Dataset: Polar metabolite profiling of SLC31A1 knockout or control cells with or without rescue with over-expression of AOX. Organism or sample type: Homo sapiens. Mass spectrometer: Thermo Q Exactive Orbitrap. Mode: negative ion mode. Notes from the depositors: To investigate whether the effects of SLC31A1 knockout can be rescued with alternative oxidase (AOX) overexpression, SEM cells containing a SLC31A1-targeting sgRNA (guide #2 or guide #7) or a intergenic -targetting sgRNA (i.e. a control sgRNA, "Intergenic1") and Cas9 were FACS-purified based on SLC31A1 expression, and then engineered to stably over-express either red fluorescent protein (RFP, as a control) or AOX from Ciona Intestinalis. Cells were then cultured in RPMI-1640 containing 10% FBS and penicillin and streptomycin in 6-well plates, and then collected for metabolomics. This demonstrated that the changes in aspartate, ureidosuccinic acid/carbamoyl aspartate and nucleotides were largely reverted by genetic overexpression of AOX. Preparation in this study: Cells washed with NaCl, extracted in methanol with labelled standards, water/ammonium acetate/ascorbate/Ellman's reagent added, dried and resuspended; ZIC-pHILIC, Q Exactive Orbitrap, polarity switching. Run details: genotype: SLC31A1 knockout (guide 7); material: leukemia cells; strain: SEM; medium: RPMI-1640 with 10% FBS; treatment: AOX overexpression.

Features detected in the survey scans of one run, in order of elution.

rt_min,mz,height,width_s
2.88,274.057,1.9e5,28
2.89,242.013,6.1e5,25
2.89,123.999,4.8e5,27
2.89,349.010,2.4e5,18
2.89,347.035,2.1e5,19
2.89,321.966,2.0e5,15
2.89,204.981,1.6e5,12
2.89,213.982,1.2e5,10
2.89,191.020,1.2e5,9
2.89,492.878,1.1e5,29
2.89,272.050,1.1e5,10
2.89,171.067,1.0e5,12
2.89,287.041,1.0e5,18
2.89,293.078,1.0e5,17
2.89,153.031,9.7e4,25
2.89,196.007,9.1e4,10
2.89,73.030,9.1e4,9
2.89,374.246,8.9e4,24
2.89,269.212,7.4e4,4
2.91,648.987,3.7e5,22
2.91,364.989,2.6e5,26
2.91,425.996,2.0e5,23
2.91,333.014,1.4e6,27
2.91,128.035,8.0e5,47
2.91,178.986,3.5e5,6
2.91,98.025,2.7e5,31
2.91,84.009,2.0e5,34
2.91,443.095,1.0e5,15
2.91,194.007,9.8e4,24
2.91,209.003,7.8e4,7
2.94,167.994,1.0e6,19
2.94,186.005,2.0e5,16
2.94,885.556,1.9e5,24
2.94,178.928,1.8e5,27
2.94,139.052,1.4e5,15
2.94,117.056,1.2e5,16
2.94,201.982,1.1e5,10
2.94,480.892,9.7e4,15
2.94,236.068,9.3e4,4
2.94,142.051,8.9e4,12
